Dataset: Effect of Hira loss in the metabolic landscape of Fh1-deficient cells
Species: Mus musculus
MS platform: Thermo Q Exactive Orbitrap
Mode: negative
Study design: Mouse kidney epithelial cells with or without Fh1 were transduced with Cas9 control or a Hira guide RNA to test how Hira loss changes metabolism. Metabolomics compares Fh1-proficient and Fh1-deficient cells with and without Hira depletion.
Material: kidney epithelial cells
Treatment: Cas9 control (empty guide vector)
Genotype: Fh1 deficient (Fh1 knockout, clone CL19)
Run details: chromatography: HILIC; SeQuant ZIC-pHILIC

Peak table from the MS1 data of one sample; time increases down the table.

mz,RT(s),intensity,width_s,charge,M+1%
271.083,543,8.2e4,44,-,-
112.041,544,1.4e5,64,-,-
125.014,544,1.1e5,16,-,-
637.195,544,1.1e5,5,-,-
243.985,544,1.0e5,8,-,-
378.098,544,8.1e4,9,-,-
73.029,545,4.5e5,50,-,-
436.160,545,2.4e5,15,-,-
78.958,545,1.7e5,6,-,-
328.117,545,1.5e5,12,-,-
155.108,545,1.1e5,7,-,-
268.104,545,8.2e4,5,-,-
138.020,546,8.6e5,250,-,-
299.118,546,1.5e5,9,-,-
224.093,546,1.4e5,39,-,-
306.087,546,1.4e5,18,-,-
166.023,546,1.1e5,30,-,-
174.049,546,1.0e5,13,-,-
506.219,546,8.3e4,18,-,-
212.057,546,8.0e4,36,-,-
763.227,546,7.6e4,7,-,-
341.151,547,3.2e5,8,-,-
239.093,547,2.0e5,44,-,-
328.156,547,1.1e5,34,-,-
345.144,547,1.0e5,6,-,-
116.929,547,1.0e5,9,-,-
592.200,547,9.6e4,14,-,-
275.093,547,8.3e4,36,-,-
80.012,547,7.8e4,38,-,-
312.146,547,7.7e4,7,-,-
277.060,547,6.7e4,8,-,-
227.093,549,3.6e5,44,-,-
245.115,549,3.5e5,12,-,-
292.073,549,3.0e5,13,-,-
125.900,549,2.9e5,17,-,-
141.075,549,2.8e5,96,-,-
215.093,549,2.6e5,111,-,-
381.204,549,2.3e5,42,-,-
303.097,549,1.7e5,10,-,-
183.083,549,1.7e5,29,-,-
638.215,549,1.6e5,13,-,-
178.840,549,1.2e5,23,-,-
307.167,549,1.0e5,34,-,-
231.099,549,1.0e5,10,-,-
262.145,549,9.8e4,34,-,-
194.083,549,9.5e4,29,-,-
152.044,549,8.3e4,15,-,-
113.036,549,6.7e4,22,-,-
125.061,549,6.7e4,21,-,-
84.009,550,5.9e5,126,-,-
112.052,550,2.9e5,67,-,-
360.070,550,2.8e5,14,-,-
316.117,550,2.6e5,14,-,-
127.077,550,2.4e5,199,-,-
170.083,550,2.3e5,34,-,-
239.112,550,1.6e5,38,-,-
74.991,550,1.4e5,51,-,-
188.093,550,1.2e5,23,-,-
103.040,550,9.8e4,13,-,-
307.041,550,6.8e4,36,-,-
252.136,550,6.8e4,10,-,-
428.110,551,9.7e5,10,1,14
230.020,551,7.3e5,12,-,-
78.959,551,4.6e5,12,-,-
202.084,551,3.9e5,10,-,-
282.092,551,3.8e5,13,-,-
79.525,551,3.2e5,14,-,-
152.996,551,3.1e5,16,-,-
310.127,551,2.6e5,10,-,-
181.027,551,2.5e5,13,-,-
78.958,551,2.3e5,17,-,-
349.162,551,2.2e5,15,-,-
442.126,551,2.0e5,10,-,-
258.039,551,1.9e5,15,-,-
644.270,551,1.4e5,10,-,-
156.991,551,1.4e5,10,-,-
281.096,551,1.1e5,13,-,-
176.057,551,1.1e5,27,-,-
168.059,551,1.1e5,34,-,-
557.189,551,1.1e5,5,-,-
359.074,551,1.0e5,10,-,-
270.099,551,9.5e4,5,-,-
283.107,551,7.8e4,10,-,-
134.048,551,7.8e4,10,-,-
513.200,552,6.1e5,10,1,18
575.200,552,4.1e5,10,1,26
213.017,552,3.5e5,12,-,-
125.001,552,2.0e5,13,-,-
74.025,552,1.7e5,13,-,-
167.012,552,1.3e5,13,-,-
279.077,552,1.1e5,13,-,-
272.115,552,9.1e4,36,-,-
219.004,552,7.8e4,10,-,-
288.050,552,7.2e4,9,-,-
423.158,553,9.0e5,13,1,18
300.086,553,3.5e5,13,-,-
334.127,553,3.5e5,12,-,-
162.078,553,2.6e5,12,-,-
174.077,553,1.1e5,16,-,-
340.079,553,9.6e4,15,-,-
169.066,553,7.0e4,34,-,-
192.989,554,3.3e5,13,-,-
135.045,554,2.0e5,128,-,-
832.304,554,1.7e5,9,-,-
155.083,554,8.9e4,12,-,-
597.182,554,7.3e4,7,-,-
352.084,554,7.0e4,7,-,-
110.072,556,2.0e5,39,-,-
354.073,556,1.8e5,15,-,-
137.036,556,1.6e5,74,-,-
411.166,556,1.5e5,14,-,-
132.030,556,9.6e4,19,-,-
228.065,556,8.9e4,8,-,-
428.216,556,8.5e4,14,-,-
186.077,556,7.8e4,36,-,-
336.142,556,7.1e4,14,-,-
146.046,557,3.4e5,34,-,-
309.132,557,1.8e5,21,-,-
155.060,557,1.8e5,30,-,-
348.088,557,1.1e5,12,-,-
131.046,558,9.3e4,14,-,-
161.057,559,9.0e5,15,-,-
365.116,559,1.8e5,10,-,-
288.077,561,3.0e5,15,-,-
400.130,561,9.1e4,21,-,-
297.973,563,3.0e5,16,-,-
158.046,563,7.3e4,24,-,-
239.015,564,2.8e5,10,-,-
420.119,564,1.8e5,12,-,-
219.186,564,9.3e4,13,-,-
210.077,564,9.1e4,38,-,-
141.056,564,9.1e4,27,-,-
283.975,565,4.0e5,13,-,-
290.092,565,3.1e5,13,-,-
125.900,565,1.9e5,14,-,-
450.103,565,1.5e5,8,-,-
148.005,565,7.6e4,9,-,-
164.083,565,7.2e4,24,-,-
359.956,566,6.7e5,10,1,16
288.121,566,5.3e5,12,1,12
282.977,566,4.2e5,12,1,16
266.741,566,1.9e5,29,-,-
444.200,566,1.6e5,20,-,-
297.057,566,1.4e5,13,-,-
285.064,566,1.4e5,14,-,-
530.190,566,1.3e5,10,-,-
176.818,566,1.1e5,21,-,-
374.095,566,9.6e4,14,-,-
141.067,566,6.8e4,26,-,-
268.740,567,1.7e5,30,-,-
375.951,567,9.9e4,16,-,-
341.945,567,8.6e4,10,-,-
233.925,567,6.7e4,14,-,-
215.033,568,4.7e5,5,-,-
208.935,568,4.6e5,12,-,-
194.906,568,3.1e5,20,-,-
100.986,568,2.1e5,119,-,-
210.932,568,1.7e5,10,-,-
217.049,568,1.3e5,12,-,-
166.047,568,9.2e4,26,-,-
126.905,568,9.2e4,24,-,-
175.025,568,8.1e4,24,-,-
246.058,568,7.2e4,10,-,-
142.917,568,7.1e4,23,-,-
94.993,568,6.7e4,29,-,-
294.180,570,1.1e5,38,-,-
180.813,570,8.8e4,22,-,-
219.165,570,8.5e4,30,-,-
166.060,570,7.6e4,23,-,-
270.739,570,7.1e4,23,-,-
261.114,570,7.0e4,23,-,-
328.028,571,7.3e5,19,1,12
232.925,571,3.4e5,15,-,-
78.919,571,2.5e5,20,-,-
178.816,571,1.7e5,23,-,-
155.002,571,1.1e5,23,-,-
202.073,571,9.2e4,26,-,-
167.852,571,8.2e4,29,-,-
250.037,571,7.6e4,21,-,-
330.862,571,6.7e4,12,-,-
292.017,572,5.0e5,17,-,-
154.948,572,3.5e5,14,-,-
235.954,572,3.4e5,16,-,-
80.917,572,2.8e5,24,-,-
252.885,572,2.8e5,13,-,-
173.958,572,2.1e5,13,-,-
116.929,572,1.8e5,22,-,-
365.151,572,1.6e5,21,-,-
313.932,572,1.4e5,12,-,-
174.955,572,1.3e5,16,-,-
172.001,572,1.2e5,23,-,-
176.044,572,7.7e4,7,-,-
332.860,572,7.7e4,13,-,-
272.884,572,6.6e4,14,-,-
231.099,573,8.1e5,14,1,10
254.883,573,3.1e5,13,-,-
377.143,573,2.0e5,13,-,-
206.047,573,1.8e5,14,-,-
343.064,573,1.7e5,13,-,-
411.091,573,1.2e5,17,-,-
